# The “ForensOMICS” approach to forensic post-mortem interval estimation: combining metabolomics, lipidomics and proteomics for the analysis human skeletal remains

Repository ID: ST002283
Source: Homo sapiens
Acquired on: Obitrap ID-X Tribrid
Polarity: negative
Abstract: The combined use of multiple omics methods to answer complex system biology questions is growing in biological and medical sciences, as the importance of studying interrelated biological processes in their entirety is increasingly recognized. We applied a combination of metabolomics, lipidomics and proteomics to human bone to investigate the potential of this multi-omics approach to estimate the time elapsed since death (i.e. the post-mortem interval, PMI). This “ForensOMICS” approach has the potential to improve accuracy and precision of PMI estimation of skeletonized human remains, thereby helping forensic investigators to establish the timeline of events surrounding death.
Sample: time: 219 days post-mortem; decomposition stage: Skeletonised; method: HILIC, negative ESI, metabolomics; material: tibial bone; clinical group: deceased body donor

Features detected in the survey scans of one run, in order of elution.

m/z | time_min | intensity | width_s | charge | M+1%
847.557 | 6.48 | 5.8e4 | 6 | 1 | 70
714.504 | 6.48 | 3.3e4 | 7 | 1 | 57
794.551 | 6.48 | 2.8e4 | 7 | - | -
481.461 | 6.49 | 6.3e4 | 6 | 1 | 49
590.448 | 6.49 | 3.8e4 | 8 | - | -
863.644 | 6.50 | 1.2e5 | 6 | 1 | 48
913.625 | 6.50 | 8.7e4 | 9 | 1 | 58
680.556 | 6.50 | 7.5e4 | 7 | 1 | 43
776.542 | 6.50 | 5.2e4 | 7 | 1 | 75
985.683 | 6.50 | 4.6e4 | 4 | 1 | 62
716.520 | 6.50 | 3.2e4 | 5 | - | -
706.500 | 6.50 | 2.7e4 | 6 | - | -
664.477 | 6.51 | 1.3e5 | 6 | 1 | 40
931.601 | 6.51 | 1.0e5 | 7 | 1 | 43
1067.794 | 6.51 | 7.5e4 | 5 | 1 | 92
885.595 | 6.51 | 3.9e4 | 6 | 1 | 79
654.448 | 6.51 | 3.8e4 | 5 | - | -
855.537 | 6.52 | 6.2e4 | 6 | 1 | 46
919.542 | 6.52 | 4.1e4 | 7 | 1 | 58
655.451 | 6.52 | 2.8e4 | 6 | - | -
938.609 | 6.53 | 6.0e4 | 9 | - | -
832.598 | 6.54 | 5.0e4 | 3 | - | -
773.530 | 6.54 | 4.2e4 | 5 | 1 | 59
828.541 | 6.54 | 3.0e4 | 6 | - | -
760.555 | 6.55 | 1.3e5 | 6 | 1 | 59
861.589 | 6.55 | 9.4e4 | 7 | 1 | 58
853.538 | 6.55 | 5.5e4 | 7 | - | -
750.527 | 6.55 | 3.8e4 | 4 | - | -
624.538 | 6.56 | 1.3e5 | 6 | 1 | 25
937.605 | 6.56 | 1.3e5 | 8 | - | -
802.558 | 6.56 | 1.2e5 | 7 | 1 | 52
832.613 | 6.57 | 4.0e4 | 5 | 1 | 65
645.528 | 6.57 | 3.8e4 | 6 | - | -
773.576 | 6.58 | 6.4e4 | 8 | - | -
687.494 | 6.58 | 3.9e4 | 6 | - | -
787.545 | 6.58 | 2.8e4 | 5 | 1 | 73
659.511 | 6.59 | 1.0e5 | 6 | 1 | 38
641.512 | 6.59 | 7.5e4 | 8 | 1 | 47
598.503 | 6.59 | 6.0e4 | 7 | 1 | 41
630.529 | 6.59 | 4.8e4 | 5 | - | -
576.474 | 6.59 | 4.1e4 | 7 | - | -
588.473 | 6.59 | 3.7e4 | 8 | 1 | 39
662.510 | 6.60 | 9.6e4 | 6 | 1 | 47
661.467 | 6.60 | 8.8e4 | 5 | - | -
1157.699 | 6.60 | 4.9e4 | 5 | 1 | 45
949.605 | 6.60 | 4.6e4 | 12 | 1 | 58
874.713 | 6.60 | 4.5e4 | 11 | 1 | 60
743.486 | 6.60 | 2.9e4 | 5 | - | -
662.472 | 6.61 | 9.1e4 | 5 | 1 | 27
774.578 | 6.61 | 2.8e4 | 10 | - | -
669.543 | 6.63 | 4.1e4 | 8 | - | -
777.576 | 6.63 | 3.5e4 | 5 | - | -
615.492 | 6.63 | 3.2e4 | 6 | - | -
692.466 | 6.63 | 2.8e4 | 6 | - | -
509.455 | 6.63 | 2.7e4 | 7 | - | -
835.606 | 6.64 | 1.3e5 | 8 | - | -
699.590 | 6.64 | 6.0e4 | 27 | - | -
603.493 | 6.64 | 3.5e4 | 10 | - | -
959.609 | 6.65 | 7.8e4 | 6 | 1 | 73
862.624 | 6.65 | 3.2e4 | 6 | - | -
1135.713 | 6.65 | 2.8e4 | 13 | 1 | 86
578.365 | 6.66 | 9.5e4 | 5 | 1 | 36
467.303 | 6.66 | 2.8e4 | 26 | - | -
1141.978 | 6.66 | 2.7e4 | 4 | - | -
488.321 | 6.67 | 3.6e4 | 44 | - | -
749.531 | 6.67 | 2.8e4 | 8 | - | -
560.347 | 6.68 | 9.5e4 | 83 | 1 | 26
612.518 | 6.68 | 5.8e4 | 8 | 1 | 46
535.383 | 6.68 | 4.6e4 | 26 | - | -
629.509 | 6.68 | 3.6e4 | 8 | - | -
602.489 | 6.68 | 3.5e4 | 8 | - | -
776.586 | 6.68 | 2.7e4 | 9 | - | -
367.356 | 6.68 | 4.6e4 | 4 | - | -
829.668 | 6.68 | 3.0e4 | 4 | - | -
824.463 | 6.69 | 4.7e4 | 7 | - | -
545.491 | 6.69 | 4.5e4 | 16 | 1 | 39
798.424 | 6.69 | 2.9e4 | 25 | - | -
820.512 | 6.71 | 1.4e5 | 6 | 1 | 62
481.460 | 6.71 | 1.2e5 | 6 | 1 | 35
756.476 | 6.71 | 1.2e5 | 6 | 1 | 42
786.570 | 6.71 | 1.0e5 | 6 | 1 | 68
493.460 | 6.71 | 1.0e5 | 6 | - | -
605.334 | 6.71 | 7.4e4 | 10 | - | -
702.505 | 6.71 | 5.4e4 | 6 | 1 | 41
521.455 | 6.71 | 3.2e4 | 5 | - | -
892.450 | 6.71 | 2.9e4 | 6 | - | -
683.544 | 6.71 | 2.8e4 | 7 | - | -
723.525 | 6.71 | 5.6e4 | 6 | 1 | 56
781.559 | 6.71 | 3.8e4 | 9 | - | -
625.260 | 6.71 | 2.7e4 | 12 | - | -
741.601 | 6.73 | 7.8e4 | 13 | 1 | 57
728.521 | 6.73 | 3.6e4 | 8 | - | -
1123.708 | 6.73 | 3.4e4 | 6 | 1 | 64
679.560 | 6.74 | 1.3e5 | 5 | 1 | 41
782.492 | 6.74 | 9.3e4 | 6 | 1 | 44
962.692 | 6.74 | 6.8e4 | 6 | - | -
598.501 | 6.74 | 6.0e4 | 5 | - | -
581.524 | 6.74 | 5.8e4 | 5 | 1 | 33
710.464 | 6.74 | 5.3e4 | 6 | 1 | 52
850.478 | 6.74 | 3.4e4 | 6 | 1 | 46
495.476 | 6.75 | 8.5e4 | 6 | - | -
695.501 | 6.75 | 5.3e4 | 4 | - | -
613.477 | 6.76 | 8.9e4 | 6 | 1 | 44
622.464 | 6.76 | 5.9e4 | 6 | 1 | 44
664.474 | 6.76 | 3.7e4 | 5 | - | -
909.513 | 6.76 | 3.0e4 | 5 | - | -
761.531 | 6.77 | 1.1e5 | 5 | 1 | 46
700.593 | 6.77 | 3.3e4 | 27 | - | -
550.481 | 6.77 | 3.1e4 | 5 | - | -
841.526 | 6.78 | 6.9e4 | 5 | 1 | 43
828.573 | 6.78 | 5.0e4 | 8 | 1 | 50
670.464 | 6.78 | 4.8e4 | 6 | 1 | 65
496.480 | 6.78 | 3.1e4 | 7 | - | -
812.547 | 6.79 | 5.9e4 | 8 | 1 | 58
573.482 | 6.79 | 4.8e4 | 5 | 1 | 31
1087.215 | 6.79 | 3.1e4 | 7 | - | -
787.546 | 6.80 | 1.6e5 | 5 | 1 | 53
556.490 | 6.80 | 1.2e5 | 7 | 1 | 49
673.478 | 6.80 | 1.1e5 | 13 | - | -
574.458 | 6.80 | 1.1e5 | 5 | 1 | 40
734.532 | 6.80 | 8.5e4 | 5 | 1 | 43
668.506 | 6.80 | 7.9e4 | 5 | 1 | 50
730.491 | 6.80 | 7.7e4 | 5 | 1 | 56
570.507 | 6.80 | 4.8e4 | 6 | - | -
546.464 | 6.80 | 4.7e4 | 5 | - | -
720.516 | 6.80 | 3.0e4 | 11 | - | -
584.487 | 6.81 | 1.5e5 | 5 | 1 | 49
633.503 | 6.81 | 9.6e4 | 6 | 1 | 51
807.620 | 6.81 | 8.4e4 | 8 | 1 | 48
684.500 | 6.81 | 6.0e4 | 5 | 1 | 36
725.605 | 6.81 | 5.7e4 | 7 | - | -
521.491 | 6.81 | 5.7e4 | 7 | 1 | 38
601.477 | 6.81 | 4.4e4 | 4 | - | -
655.526 | 6.81 | 3.4e4 | 7 | - | -
652.475 | 6.81 | 3.2e4 | 4 | - | -
704.557 | 6.81 | 3.0e4 | 6 | - | -
571.509 | 6.81 | 2.9e4 | 3 | - | -
885.552 | 6.81 | 2.8e4 | 4 | - | -
1085.216 | 6.81 | 2.7e4 | 13 | 1 | 102
516.425 | 6.82 | 4.9e4 | 5 | - | -
698.465 | 6.82 | 3.5e4 | 6 | - | -
440.284 | 6.82 | 3.0e4 | 32 | - | -
718.551 | 6.82 | 2.9e4 | 6 | - | -
817.565 | 6.83 | 7.1e4 | 6 | 1 | 46
797.590 | 6.83 | 5.0e4 | 6 | - | -
1074.584 | 6.83 | 4.0e4 | 8 | - | -
790.557 | 6.83 | 3.8e4 | 9 | - | -
900.729 | 6.84 | 4.1e4 | 11 | - | -
701.605 | 6.84 | 3.9e4 | 8 | 1 | 38
954.596 | 6.84 | 2.8e4 | 6 | - | -
646.479 | 6.85 | 1.2e5 | 6 | 1 | 40
377.242 | 6.85 | 3.3e4 | 30 | - | -
921.599 | 6.85 | 2.8e4 | 15 | - | -
927.577 | 6.86 | 8.7e4 | 6 | 1 | 58
1073.580 | 6.86 | 5.8e4 | 8 | - | -
674.482 | 6.86 | 5.8e4 | 10 | 1 | 65
697.574 | 6.86 | 3.6e4 | 9 | - | -
863.562 | 6.86 | 3.5e4 | 8 | - | -
694.469 | 6.87 | 1.3e5 | 5 | 1 | 53
517.298 | 6.87 | 6.3e4 | 80 | - | -
722.406 | 6.87 | 3.1e4 | 28 | - | -
673.526 | 6.87 | 2.8e4 | 5 | - | -
593.440 | 6.88 | 1.6e5 | 5 | 1 | 52
597.483 | 6.88 | 1.5e5 | 5 | 1 | 38
770.575 | 6.88 | 5.1e4 | 7 | - | -
607.539 | 6.88 | 4.3e4 | 7 | 1 | 41
827.497 | 6.88 | 2.9e4 | 6 | - | -
802.558 | 6.89 | 4.4e4 | 7 | - | -
563.429 | 6.89 | 4.4e4 | 5 | - | -
643.470 | 6.89 | 2.7e4 | 7 | - | -
962.693 | 6.91 | 1.6e5 | 6 | 1 | 62
846.414 | 6.91 | 2.8e4 | 25 | - | -
771.578 | 6.91 | 2.8e4 | 7 | - | -
721.516 | 6.92 | 3.7e4 | 13 | 1 | 66
621.471 | 6.92 | 3.5e4 | 7 | 1 | 49
1135.715 | 6.93 | 4.1e4 | 6 | 1 | 85
661.527 | 6.93 | 3.3e4 | 5 | - | -
739.585 | 6.93 | 3.0e4 | 31 | - | -
676.489 | 6.94 | 1.5e5 | 6 | 1 | 43
1093.235 | 6.94 | 9.8e4 | 5 | 1 | 106
592.488 | 6.94 | 5.5e4 | 6 | 1 | 39
387.095 | 6.94 | 5.1e4 | 5 | - | -
798.570 | 6.94 | 4.9e4 | 6 | 1 | 56
1066.260 | 6.94 | 4.5e4 | 4 | 1 | 50
1064.259 | 6.94 | 3.9e4 | 5 | 1 | 98
744.479 | 6.94 | 3.3e4 | 4 | - | -
727.537 | 6.95 | 3.5e4 | 6 | - | -
1130.258 | 6.95 | 3.2e4 | 5 | 1 | 106
625.150 | 6.95 | 3.0e4 | 42 | - | -
858.720 | 6.95 | 2.8e4 | 4 | - | -
829.567 | 6.96 | 3.9e4 | 6 | - | -
717.536 | 6.96 | 3.7e4 | 7 | - | -
375.255 | 6.97 | 2.9e4 | 18 | - | -
493.460 | 6.97 | 2.7e4 | 18 | - | -
608.443 | 6.98 | 1.0e5 | 7 | 1 | 50
635.461 | 6.98 | 8.3e4 | 6 | 1 | 48
507.476 | 6.99 | 1.1e5 | 13 | 1 | 38
648.494 | 6.99 | 1.0e5 | 5 | 1 | 41
590.430 | 6.99 | 3.4e4 | 4 | - | -
573.440 | 6.99 | 3.2e4 | 4 | - | -
